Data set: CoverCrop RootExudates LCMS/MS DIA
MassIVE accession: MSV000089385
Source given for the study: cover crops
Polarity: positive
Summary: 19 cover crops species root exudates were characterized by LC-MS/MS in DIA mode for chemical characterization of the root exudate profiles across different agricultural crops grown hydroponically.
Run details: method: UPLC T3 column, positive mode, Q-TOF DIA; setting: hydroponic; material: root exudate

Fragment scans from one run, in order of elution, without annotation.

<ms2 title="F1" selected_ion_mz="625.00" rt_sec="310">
<mz_array>114.092 149.024 210.146 225.056 226.158 253.050 270.053 285.077 405.246 406.249 419.225 450.294 463.325 464.326 487.164 523.309 563.378 564.381 576.409 597.346 598.350 611.325</mz_array>
<intensity_array>20 14 10 11 10 11 26 53 81 15 16 24 45 12 14 14 100 29 19 97 27 19</intensity_array>
</ms2>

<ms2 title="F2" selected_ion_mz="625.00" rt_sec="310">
<mz_array>114.092 149.024 225.056 226.159 253.050 270.053 285.077 286.080 405.246 406.250 419.226 450.293 463.325 464.328 487.164 523.309 563.378 564.381 576.409 597.346 598.350 611.325</mz_array>
<intensity_array>20 16 12 12 14 32 64 10 73 14 17 10 51 14 20 13 60 18 18 100 26 19</intensity_array>
</ms2>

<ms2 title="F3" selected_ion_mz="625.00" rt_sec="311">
<mz_array>114.092 149.024 185.084 225.055 226.159 253.050 267.163 269.080 270.053 285.077 405.246 406.250 419.225 463.326 464.328 487.164 523.309 563.378 576.409 597.346 598.349 611.325</mz_array>
<intensity_array>25 22 16 14 15 15 14 18 35 73 84 16 19 71 18 32 17 40 19 100 27 26</intensity_array>
</ms2>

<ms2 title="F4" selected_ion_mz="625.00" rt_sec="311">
<mz_array>114.092 149.024 185.085 226.160 267.163 269.081 270.054 285.077 363.226 405.246 406.250 419.226 463.326 464.327 487.164 523.310 563.377 576.408 590.422 597.346 598.350 611.325</mz_array>
<intensity_array>38 34 33 24 31 36 36 69 21 100 19 24 91 24 43 23 30 25 20 87 24 33</intensity_array>
</ms2>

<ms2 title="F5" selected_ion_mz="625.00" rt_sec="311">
<mz_array>114.092 149.024 185.084 207.066 226.159 267.163 269.081 285.076 331.209 363.226 405.245 419.225 463.252 463.325 464.325 487.164 523.309 563.377 576.410 590.422 597.346 611.325</mz_array>
<intensity_array>51 39 50 20 31 46 52 40 22 28 100 22 23 70 23 34 23 26 27 30 44 30</intensity_array>
</ms2>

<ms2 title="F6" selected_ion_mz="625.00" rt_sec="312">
<mz_array>114.092 149.024 185.084 187.082 207.066 226.159 267.163 269.081 269.161 301.124 331.209 363.225 405.246 419.225 449.272 463.252 463.325 464.320 523.309 563.378 576.409 590.423</mz_array>
<intensity_array>66 47 70 23 25 42 64 80 23 24 29 34 100 22 42 26 45 23 25 37 39 47</intensity_array>
</ms2>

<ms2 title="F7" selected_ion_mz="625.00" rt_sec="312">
<mz_array>112.112 114.092 149.024 185.084 187.081 207.066 226.159 265.107 267.163 269.081 269.160 301.123 331.209 363.226 405.246 449.272 463.250 464.313 523.308 563.377 576.409 590.424</mz_array>
<intensity_array>17 65 39 76 24 23 37 18 75 100 25 23 31 22 76 61 21 23 18 52 42 48</intensity_array>
</ms2>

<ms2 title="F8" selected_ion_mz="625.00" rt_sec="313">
<mz_array>114.092 149.024 185.084 187.082 207.066 226.159 238.159 267.163 269.081 269.160 270.085 301.124 331.210 338.195 405.246 449.272 463.251 464.310 563.377 564.380 576.410 590.424</mz_array>
<intensity_array>55 27 72 23 16 25 13 74 100 25 16 17 29 15 47 64 17 21 65 19 35 33</intensity_array>
</ms2>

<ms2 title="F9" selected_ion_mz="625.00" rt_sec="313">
<mz_array>114.092 149.024 185.084 187.081 226.159 267.163 269.081 269.160 270.084 301.124 331.209 338.194 405.245 449.272 450.253 463.251 464.309 563.377 564.380 576.409 577.412 590.423</mz_array>
<intensity_array>59 27 82 26 24 82 100 28 16 16 38 16 40 74 15 15 24 96 31 42 14 22</intensity_array>
</ms2>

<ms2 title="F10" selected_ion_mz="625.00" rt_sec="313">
<mz_array>114.092 149.024 185.084 187.082 207.066 226.159 267.163 269.082 269.161 301.124 331.209 338.194 405.246 449.272 450.251 463.252 464.310 563.378 564.380 576.409 577.412 584.249</mz_array>
<intensity_array>48 22 60 19 12 19 65 65 22 13 41 14 30 68 32 14 18 100 29 47 15 14</intensity_array>
</ms2>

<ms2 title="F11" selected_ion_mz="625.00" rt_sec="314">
<mz_array>114.092 149.024 185.085 187.082 207.067 226.159 267.163 269.082 269.161 301.124 331.210 405.246 449.272 450.249 450.746 463.252 503.159 563.378 564.381 576.410 577.413 584.250</mz_array>
<intensity_array>41 22 40 13 12 15 42 39 14 12 42 24 67 46 15 13 12 100 29 63 20 13</intensity_array>
</ms2>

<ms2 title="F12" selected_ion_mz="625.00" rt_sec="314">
<mz_array>112.113 114.092 133.087 149.024 185.085 207.066 226.159 267.162 269.082 331.210 345.188 400.231 405.246 449.272 450.247 450.745 463.253 503.159 563.378 564.381 576.410 577.413</mz_array>
<intensity_array>9 30 10 19 19 10 11 20 17 35 9 9 17 62 59 22 11 20 100 31 59 18</intensity_array>
</ms2>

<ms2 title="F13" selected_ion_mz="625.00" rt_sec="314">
<mz_array>114.092 133.087 149.024 185.084 207.066 210.149 267.163 269.081 331.210 345.189 405.246 449.272 450.246 450.745 451.248 463.252 503.158 541.396 563.377 564.381 576.409 577.412</mz_array>
<intensity_array>22 11 17 8 7 7 7 7 27 10 10 58 69 28 7 8 25 8 100 31 38 12</intensity_array>
</ms2>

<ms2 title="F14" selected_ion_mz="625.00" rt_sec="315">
<mz_array>114.092 130.029 133.086 148.040 149.024 207.066 210.148 331.209 345.188 405.245 447.236 449.272 450.246 450.745 451.248 463.251 503.158 541.395 563.377 564.381 576.409 577.412</mz_array>
<intensity_array>20 8 11 7 18 8 8 32 13 7 7 63 71 27 9 9 33 8 100 29 23 7</intensity_array>
</ms2>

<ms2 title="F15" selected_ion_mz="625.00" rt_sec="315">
<mz_array>112.113 114.092 130.029 133.087 148.040 149.024 207.066 210.148 331.210 332.213 345.188 389.215 449.272 450.248 450.745 463.251 503.159 563.377 564.381 576.409 604.404 619.391</mz_array>
<intensity_array>9 25 13 13 12 26 10 9 57 9 22 8 87 72 26 12 52 100 30 16 9 9</intensity_array>
</ms2>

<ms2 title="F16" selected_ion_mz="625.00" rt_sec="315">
<mz_array>112.112 114.092 130.029 133.086 148.040 149.024 207.066 264.157 331.210 332.213 345.189 449.272 450.254 450.745 463.252 464.310 503.159 504.163 563.378 564.381 604.404 619.391</mz_array>
<intensity_array>9 27 13 10 12 27 11 8 84 14 30 100 51 15 12 8 67 10 66 20 9 8</intensity_array>
</ms2>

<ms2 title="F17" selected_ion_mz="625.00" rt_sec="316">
<mz_array>112.112 114.092 130.029 148.040 149.024 196.170 207.066 264.157 308.222 331.209 332.213 345.188 351.226 449.272 450.265 463.252 464.310 503.159 504.161 563.377 564.381 604.403</mz_array>
<intensity_array>9 24 9 9 23 8 11 9 11 96 15 32 9 100 34 12 12 64 9 35 10 10</intensity_array>
</ms2>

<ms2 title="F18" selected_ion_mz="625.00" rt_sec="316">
<mz_array>112.113 114.092 149.024 207.066 224.144 265.108 290.212 308.222 331.209 332.213 345.189 351.226 421.111 449.272 450.274 463.252 464.310 501.179 503.159 563.378 585.251 604.403</mz_array>
<intensity_array>9 24 18 11 8 7 13 20 100 16 28 13 7 95 24 13 13 8 44 17 8 9</intensity_array>
</ms2>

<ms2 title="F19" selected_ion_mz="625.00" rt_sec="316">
<mz_array>112.112 114.092 149.024 207.065 224.144 226.158 229.048 290.212 308.222 331.209 332.213 345.189 351.226 421.111 449.272 450.275 463.251 464.309 503.159 563.378 585.253 604.403</mz_array>
<intensity_array>7 21 14 10 8 6 6 18 28 100 16 23 15 6 90 21 12 10 23 10 9 8</intensity_array>
</ms2>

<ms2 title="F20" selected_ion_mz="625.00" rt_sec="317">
<mz_array>112.112 114.091 137.061 149.023 207.066 269.082 290.212 308.222 331.209 332.213 345.188 351.225 418.303 421.110 449.272 450.276 463.251 464.310 503.159 563.378 585.253 604.403</mz_array>
<intensity_array>7 18 6 11 10 6 17 27 100 16 21 13 6 6 85 18 12 6 8 9 7 7</intensity_array>
</ms2>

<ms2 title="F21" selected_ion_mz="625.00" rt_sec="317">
<mz_array>112.113 114.092 137.060 149.024 207.066 210.148 226.158 238.158 269.081 290.212 308.222 331.209 332.212 345.188 351.225 418.304 449.272 450.277 463.251 550.347 563.378 567.335</mz_array>
<intensity_array>7 16 8 10 8 5 5 6 6 11 17 100 15 19 8 22 72 16 10 5 11 5</intensity_array>
</ms2>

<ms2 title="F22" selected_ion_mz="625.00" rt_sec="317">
<mz_array>112.112 114.092 137.060 149.024 207.066 226.159 238.159 269.082 308.223 331.209 332.213 345.189 378.312 396.323 418.304 419.307 449.272 450.277 463.252 550.347 563.378 576.409</mz_array>
<intensity_array>6 15 9 9 7 6 7 6 8 100 16 20 6 7 48 11 58 13 9 6 12 5</intensity_array>
</ms2>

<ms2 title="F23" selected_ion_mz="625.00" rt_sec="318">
<mz_array>100.112 112.113 114.092 137.061 149.024 207.066 226.159 238.159 269.081 331.209 332.213 345.189 378.311 396.322 418.304 419.307 449.272 450.277 463.251 464.309 550.346 563.378</mz_array>
<intensity_array>5 5 14 11 9 6 6 7 5 100 16 23 11 12 83 19 48 11 8 5 7 15</intensity_array>
</ms2>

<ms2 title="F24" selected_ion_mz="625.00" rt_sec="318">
<mz_array>100.112 114.092 137.060 149.024 207.066 226.159 238.159 269.082 331.209 332.212 345.188 378.311 396.322 418.304 419.307 449.272 450.276 463.251 464.308 550.345 563.377 564.381</mz_array>
<intensity_array>5 12 8 7 5 5 6 5 78 12 20 14 15 100 23 38 8 6 6 7 17 5</intensity_array>
</ms2>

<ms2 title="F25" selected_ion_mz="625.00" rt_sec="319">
<mz_array>100.113 114.092 137.061 149.024 238.159 331.210 332.213 345.189 378.312 396.323 418.304 419.307 449.272 450.276 463.251 464.310 550.347 563.378 564.381</mz_array>
<intensity_array>4 11 5 6 5 57 9 16 14 15 100 23 29 6 5 6 5 18 5</intensity_array>
</ms2>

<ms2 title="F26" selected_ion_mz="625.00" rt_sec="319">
<mz_array>100.112 114.092 149.024 226.159 238.159 269.081 331.209 332.213 345.189 378.311 396.322 418.304 419.307 449.272 450.276 463.251 464.309 472.255 563.378 564.381</mz_array>
<intensity_array>4 12 6 4 5 4 57 9 13 14 16 100 23 30 6 5 8 7 22 7</intensity_array>
</ms2>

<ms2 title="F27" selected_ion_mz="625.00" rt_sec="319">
<mz_array>100.112 114.092 149.024 226.159 238.159 269.081 331.209 332.213 345.188 378.311 396.322 418.304 419.307 449.272 450.276 451.278 463.251 464.309 472.255 472.758 563.378 564.380</mz_array>
<intensity_array>5 17 7 7 6 8 76 12 15 14 16 100 23 36 8 8 7 11 16 7 35 10</intensity_array>
</ms2>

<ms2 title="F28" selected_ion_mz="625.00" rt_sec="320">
<mz_array>114.092 149.024 210.148 226.159 238.159 269.081 331.209 332.213 345.188 378.311 396.322 418.304 419.307 449.272 450.276 451.278 463.251 464.309 472.256 472.758 563.377 564.380</mz_array>
<intensity_array>24 8 7 11 7 13 100 16 19 10 12 78 18 45 10 13 9 16 36 15 55 16</intensity_array>
</ms2>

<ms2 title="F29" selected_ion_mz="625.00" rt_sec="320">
<mz_array>114.092 133.087 210.148 226.159 269.081 329.193 331.209 332.213 345.189 418.303 419.306 449.272 450.277 451.278 463.251 464.309 469.244 472.256 472.758 473.259 563.377 564.380</mz_array>
<intensity_array>27 8 7 13 15 6 100 16 22 43 9 44 10 15 9 18 8 62 27 8 59 17</intensity_array>
</ms2>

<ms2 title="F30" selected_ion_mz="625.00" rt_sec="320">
<mz_array>114.092 133.086 210.148 226.159 269.081 329.195 331.209 332.213 345.189 418.304 449.272 450.278 451.278 463.252 464.309 469.245 472.256 472.758 473.260 517.174 563.378 564.380</mz_array>
<intensity_array>31 13 9 14 16 9 100 16 32 23 51 12 15 11 20 12 91 39 12 14 59 18</intensity_array>
</ms2>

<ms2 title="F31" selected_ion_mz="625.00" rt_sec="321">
<mz_array>114.091 133.087 226.159 269.081 329.194 331.209 332.213 345.188 449.272 450.277 451.279 463.251 464.309 472.256 472.758 473.260 479.246 493.298 517.174 563.377 564.380 576.408</mz_array>
<intensity_array>36 14 14 16 14 99 16 49 66 17 13 14 18 100 43 13 13 14 30 56 16 16</intensity_array>
</ms2>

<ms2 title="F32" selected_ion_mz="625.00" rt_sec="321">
<mz_array>112.112 114.091 133.087 238.160 329.194 331.209 332.213 345.189 389.215 449.272 450.278 463.251 472.256 472.758 479.246 493.298 507.277 517.174 563.377 564.380 576.408 577.405</mz_array>
<intensity_array>15 41 14 17 15 100 15 59 13 77 19 16 70 29 15 31 13 51 54 15 28 14</intensity_array>
</ms2>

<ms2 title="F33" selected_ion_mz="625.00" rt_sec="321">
<mz_array>112.113 114.092 226.159 238.159 329.194 331.210 332.213 345.189 389.215 397.135 449.272 450.278 463.252 472.256 479.247 493.299 507.277 517.174 563.378 564.380 576.409 577.407</mz_array>
<intensity_array>21 48 15 24 15 100 15 58 15 18 79 19 18 36 15 48 16 66 76 21 47 21</intensity_array>
</ms2>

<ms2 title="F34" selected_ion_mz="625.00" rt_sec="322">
<mz_array>112.112 114.092 133.087 210.147 226.158 238.159 331.209 345.188 387.199 389.215 397.134 449.273 450.280 463.251 472.257 493.299 507.278 517.174 563.378 564.381 576.409 577.409</mz_array>
<intensity_array>21 50 16 18 20 37 81 49 19 18 23 76 19 16 17 66 17 55 100 30 73 29</intensity_array>
</ms2>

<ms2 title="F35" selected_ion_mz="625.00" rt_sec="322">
<mz_array>112.112 114.091 210.147 226.159 238.159 240.175 331.209 345.189 387.199 389.214 397.133 449.272 450.281 463.251 493.298 494.303 507.278 517.174 563.378 564.381 576.409 577.409</mz_array>
<intensity_array>21 54 19 33 43 15 54 40 25 18 28 66 18 17 70 16 17 33 99 29 100 39</intensity_array>
</ms2>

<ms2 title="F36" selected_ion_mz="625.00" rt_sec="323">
<mz_array>112.112 114.092 210.146 226.159 227.169 238.159 331.209 345.189 375.235 387.199 389.214 397.133 449.272 463.251 493.298 494.301 503.336 507.278 563.378 564.380 576.409 577.409</mz_array>
<intensity_array>19 49 20 35 12 34 32 33 18 28 16 26 53 13 67 14 19 16 67 20 100 38</intensity_array>
</ms2>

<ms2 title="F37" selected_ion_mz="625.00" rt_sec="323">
<mz_array>100.113 112.112 114.092 207.067 210.147 226.159 238.159 331.209 345.188 375.235 387.200 389.214 397.132 449.273 463.252 493.299 494.301 503.337 507.277 563.378 576.409 577.409</mz_array>
<intensity_array>11 19 51 11 18 36 22 23 30 29 30 15 25 45 11 74 17 16 16 40 100 37</intensity_array>
</ms2>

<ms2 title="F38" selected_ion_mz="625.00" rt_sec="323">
<mz_array>112.112 114.092 210.149 226.160 228.162 238.160 279.094 331.209 345.188 375.235 387.199 389.214 397.134 449.273 451.278 493.299 494.301 507.278 550.346 563.377 576.409 577.407</mz_array>
<intensity_array>20 55 18 33 13 16 12 20 28 49 26 16 18 40 15 93 21 17 13 31 100 42</intensity_array>
</ms2>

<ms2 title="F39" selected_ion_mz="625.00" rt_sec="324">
<mz_array>112.112 114.092 207.066 210.149 226.159 228.162 265.108 331.209 345.189 375.236 387.199 389.215 444.257 449.272 451.278 493.298 494.298 507.278 550.347 563.376 576.409 577.405</mz_array>
<intensity_array>18 49 11 14 20 12 11 15 20 57 15 16 13 32 26 100 22 16 19 19 74 38</intensity_array>
</ms2>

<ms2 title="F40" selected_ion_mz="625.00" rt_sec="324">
<mz_array>112.112 114.092 207.065 210.149 228.162 331.209 345.189 375.235 376.239 389.214 444.257 449.272 451.278 493.298 493.760 494.273 494.300 507.277 550.346 563.376 576.408 577.402</mz_array>
<intensity_array>16 46 10 11 12 11 12 56 10 13 14 24 40 100 13 11 20 14 15 12 50 33</intensity_array>
</ms2>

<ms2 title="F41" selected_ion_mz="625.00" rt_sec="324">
<mz_array>112.112 114.092 149.023 228.163 247.217 265.109 375.235 376.238 389.215 413.178 449.272 451.277 452.280 493.298 493.760 494.279 494.771 507.276 533.169 550.346 576.408 577.400</mz_array>
<intensity_array>16 45 10 13 16 11 60 11 13 13 19 54 12 100 12 42 12 14 19 10 42 36</intensity_array>
</ms2>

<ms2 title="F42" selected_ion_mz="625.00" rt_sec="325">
<mz_array>112.112 114.092 133.086 149.023 165.139 228.163 247.217 375.235 376.239 389.215 413.179 449.272 451.278 452.282 493.298 494.277 494.771 495.281 507.277 533.169 576.409 577.400</mz_array>
<intensity_array>17 45 12 11 11 14 26 73 13 15 14 14 51 12 100 70 23 11 15 41 41 36</intensity_array>
</ms2>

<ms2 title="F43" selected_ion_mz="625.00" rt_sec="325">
<mz_array>83.061 112.112 114.092 133.087 149.023 165.138 228.163 247.217 262.163 289.228 375.235 376.239 389.214 451.278 493.298 494.274 494.770 495.276 507.278 533.169 576.409 577.401</mz_array>
<intensity_array>13 15 38 16 11 14 13 31 14 11 87 15 14 31 100 96 38 13 14 62 38 29</intensity_array>
</ms2>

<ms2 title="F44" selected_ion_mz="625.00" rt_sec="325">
<mz_array>83.060 112.112 114.092 133.087 165.138 238.159 247.217 262.163 375.235 376.239 389.214 451.278 493.298 494.272 494.771 495.275 507.277 531.189 533.169 534.173 576.408 577.402</mz_array>
<intensity_array>10 12 25 14 12 10 26 11 76 13 15 12 69 100 43 14 10 9 61 9 25 16</intensity_array>
</ms2>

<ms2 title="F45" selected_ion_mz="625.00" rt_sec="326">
<mz_array>83.060 112.113 114.092 133.087 149.024 165.139 238.160 247.217 375.235 376.239 389.215 433.241 493.298 494.271 494.771 495.276 507.278 531.190 533.169 534.173 576.409 577.402</mz_array>
<intensity_array>11 10 22 13 8 13 11 29 77 13 18 9 60 100 42 14 9 10 67 11 20 12</intensity_array>
</ms2>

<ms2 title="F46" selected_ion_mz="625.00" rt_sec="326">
<mz_array>83.061 112.113 114.092 133.087 165.139 238.159 247.217 375.235 376.240 389.215 433.241 493.298 494.273 494.771 495.276 501.259 507.277 531.190 533.169 534.173 576.408 577.399</mz_array>
<intensity_array>19 12 25 13 22 14 48 100 19 24 12 69 91 37 13 10 11 11 90 15 15 13</intensity_array>
</ms2>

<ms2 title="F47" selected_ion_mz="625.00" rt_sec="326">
<mz_array>83.061 112.112 114.092 165.139 205.134 238.159 240.175 247.217 248.221 375.235 376.241 389.215 433.241 476.309 493.298 494.276 494.771 501.259 507.278 533.169 534.172 577.396</mz_array>
<intensity_array>21 11 24 26 12 14 11 58 11 100 21 26 12 9 62 52 19 10 11 76 12 14</intensity_array>
</ms2>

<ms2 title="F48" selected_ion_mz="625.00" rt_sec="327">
<mz_array>83.061 112.112 114.091 165.139 205.134 222.128 223.136 238.159 240.175 247.217 248.220 285.112 375.235 376.240 389.214 433.240 464.309 493.298 494.282 507.277 533.168 577.393</mz_array>
<intensity_array>19 9 21 25 14 9 8 13 15 53 9 13 100 20 25 10 8 58 28 10 44 16</intensity_array>
</ms2>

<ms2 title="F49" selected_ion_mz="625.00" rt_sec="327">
<mz_array>83.060 112.112 114.092 137.060 165.139 205.134 210.148 238.159 240.175 247.218 285.112 375.235 376.239 384.217 389.215 433.241 493.299 494.295 507.277 533.169 550.346 577.394</mz_array>
<intensity_array>15 10 22 11 19 14 9 13 17 41 23 100 20 8 26 10 59 17 10 23 12 20</intensity_array>
</ms2>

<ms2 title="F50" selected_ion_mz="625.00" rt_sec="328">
<mz_array>83.061 112.112 114.091 137.060 165.139 205.134 210.149 238.159 240.175 247.217 285.112 292.227 375.235 376.238 384.216 389.215 433.241 493.298 494.298 507.277 550.346 577.393</mz_array>
<intensity_array>8 8 22 14 11 8 9 11 13 23 33 9 100 18 12 24 8 51 13 9 12 19</intensity_array>
</ms2>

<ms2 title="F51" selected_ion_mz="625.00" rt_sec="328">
<mz_array>112.112 114.092 137.060 210.148 238.159 240.175 247.218 269.081 285.112 286.114 375.235 376.237 384.216 389.215 433.241 451.278 493.298 494.300 507.277 550.345 564.362 577.392</mz_array>
<intensity_array>8 23 14 10 12 11 11 9 37 8 100 19 13 28 8 7 47 10 9 8 10 19</intensity_array>
</ms2>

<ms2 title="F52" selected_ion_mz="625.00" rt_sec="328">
<mz_array>112.112 114.092 137.060 210.148 226.158 228.166 238.159 240.175 269.082 285.113 363.142 375.235 376.235 384.216 389.214 433.241 451.277 493.298 494.302 507.276 564.362 577.393</mz_array>
<intensity_array>7 23 12 11 7 9 10 9 12 29 7 100 21 12 35 9 16 43 9 8 16 21</intensity_array>
</ms2>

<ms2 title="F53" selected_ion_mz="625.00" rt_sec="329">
<mz_array>112.113 114.092 137.060 163.039 210.148 228.164 238.159 269.081 285.112 375.235 376.218 376.239 389.214 390.217 433.240 451.278 476.309 493.298 494.301 507.276 564.361 577.393</mz_array>
<intensity_array>9 24 11 10 12 9 9 16 18 100 8 14 48 8 9 31 9 41 9 8 25 21</intensity_array>
</ms2>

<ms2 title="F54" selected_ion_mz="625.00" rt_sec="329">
<mz_array>107.050 112.112 114.091 135.045 137.060 163.039 210.148 228.164 269.081 285.113 375.235 376.236 389.215 390.218 433.241 451.278 452.282 476.309 493.298 494.302 564.362 577.394</mz_array>
<intensity_array>9 9 25 9 9 15 15 10 23 9 100 18 57 9 11 49 11 11 40 9 28 22</intensity_array>
</ms2>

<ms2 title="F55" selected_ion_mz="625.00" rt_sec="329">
<mz_array>107.050 112.112 114.091 135.044 163.038 210.148 228.163 269.081 375.235 376.235 389.214 390.217 433.240 451.277 452.281 476.310 493.298 494.300 516.279 537.323 564.361 577.393</mz_array>
<intensity_array>14 9 28 12 18 16 11 30 100 20 61 11 13 62 14 11 43 9 15 12 24 23</intensity_array>
</ms2>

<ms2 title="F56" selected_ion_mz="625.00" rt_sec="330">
<mz_array>107.051 114.091 135.045 163.039 210.149 228.165 269.081 289.228 363.143 375.235 376.237 389.215 390.218 433.241 451.278 452.281 493.298 516.281 516.784 537.323 564.362 577.393</mz_array>
<intensity_array>12 31 12 17 16 11 30 12 11 100 19 59 11 15 53 11 42 33 13 18 14 24</intensity_array>
</ms2>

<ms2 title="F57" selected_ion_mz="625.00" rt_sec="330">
<mz_array>112.113 114.092 133.088 163.038 210.148 228.165 269.081 289.228 305.184 363.142 375.235 376.239 389.215 433.241 451.278 464.309 493.298 516.282 516.783 537.324 547.184 577.393</mz_array>
<intensity_array>13 35 13 13 13 12 22 17 15 13 100 18 57 18 30 21 41 61 28 23 14 30</intensity_array>
</ms2>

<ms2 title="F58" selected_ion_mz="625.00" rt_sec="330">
<mz_array>112.112 114.092 133.087 226.158 269.081 289.229 305.184 363.142 375.235 376.239 389.215 433.241 451.278 464.309 493.298 516.282 516.784 517.285 531.388 537.324 547.185 577.394</mz_array>
<intensity_array>12 33 14 11 12 20 17 15 90 15 54 17 11 30 34 100 49 16 13 24 23 29</intensity_array>
</ms2>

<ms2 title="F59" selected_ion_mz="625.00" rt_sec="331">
<mz_array>112.112 114.092 133.087 289.227 305.183 363.142 375.235 376.238 389.214 433.240 464.309 479.153 493.297 516.282 516.784 517.285 523.274 524.267 531.387 537.323 547.184 577.393</mz_array>
<intensity_array>9 26 12 13 9 14 64 11 43 13 28 11 22 100 46 14 9 9 25 21 27 23</intensity_array>
</ms2>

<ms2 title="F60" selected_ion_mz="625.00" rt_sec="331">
<mz_array>112.112 114.092 133.087 149.024 363.142 375.236 376.238 389.215 433.241 464.310 479.153 493.298 516.282 516.784 517.285 523.272 531.389 532.391 537.325 547.185 564.364 577.394</mz_array>
<intensity_array>11 32 16 10 18 74 12 58 17 30 15 23 100 48 16 13 58 16 33 42 10 31</intensity_array>
</ms2>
